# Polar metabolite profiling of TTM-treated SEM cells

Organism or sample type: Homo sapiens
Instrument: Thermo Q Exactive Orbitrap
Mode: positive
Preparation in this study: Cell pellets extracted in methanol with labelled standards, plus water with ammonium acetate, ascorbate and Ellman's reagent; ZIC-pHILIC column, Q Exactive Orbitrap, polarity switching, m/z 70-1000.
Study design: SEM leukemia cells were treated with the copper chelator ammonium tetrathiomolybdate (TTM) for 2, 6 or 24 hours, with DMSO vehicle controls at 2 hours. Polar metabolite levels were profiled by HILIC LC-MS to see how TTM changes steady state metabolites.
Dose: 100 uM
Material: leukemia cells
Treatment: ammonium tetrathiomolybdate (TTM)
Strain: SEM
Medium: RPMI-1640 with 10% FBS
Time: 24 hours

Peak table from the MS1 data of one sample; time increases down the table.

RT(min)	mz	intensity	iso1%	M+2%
3.21	906.607	2.4e5	-	-
3.21	798.638	2.3e5	-	-
3.21	288.070	2.1e5	-	-
3.21	597.578	1.6e5	-	-
3.21	520.511	1.5e5	-	-
3.21	445.384	1.5e5	-	-
3.21	277.201	1.5e5	-	-
3.21	240.143	1.4e5	-	-
3.21	389.026	1.3e5	-	-
3.23	193.078	8.3e5	-	-
3.23	367.044	4.6e5	-	-
3.23	377.164	3.5e5	-	-
3.23	347.145	2.8e5	-	-
3.23	342.135	2.3e5	-	-
3.23	268.082	1.5e5	-	-
3.23	294.055	1.3e5	-	-
3.23	649.635	1.2e5	-	-
3.25	208.082	8.4e5	-	-
3.25	476.006	8.3e5	-	-
3.25	263.070	4.8e5	-	-
3.25	122.080	2.3e5	-	-
3.25	279.097	2.0e5	-	-
3.25	905.896	1.9e5	-	-
3.27	101.071	3.0e5	-	-
3.27	835.605	2.3e5	-	-
3.27	214.108	1.7e5	-	-
3.27	706.540	1.7e5	-	-
3.29	289.066	6.3e5	-	-
3.29	270.316	5.0e5	-	-
3.29	185.079	3.1e5	-	-
3.29	238.072	3.0e5	-	-
3.29	718.540	2.8e5	-	-
3.29	185.109	2.4e5	-	-
3.29	751.548	2.4e5	-	-
3.29	896.850	2.3e5	-	-
3.29	135.056	2.1e5	-	-
3.29	435.317	1.9e5	-	-
3.29	224.092	1.9e5	-	-
3.29	230.066	1.9e5	-	-
3.29	301.092	1.7e5	-	-
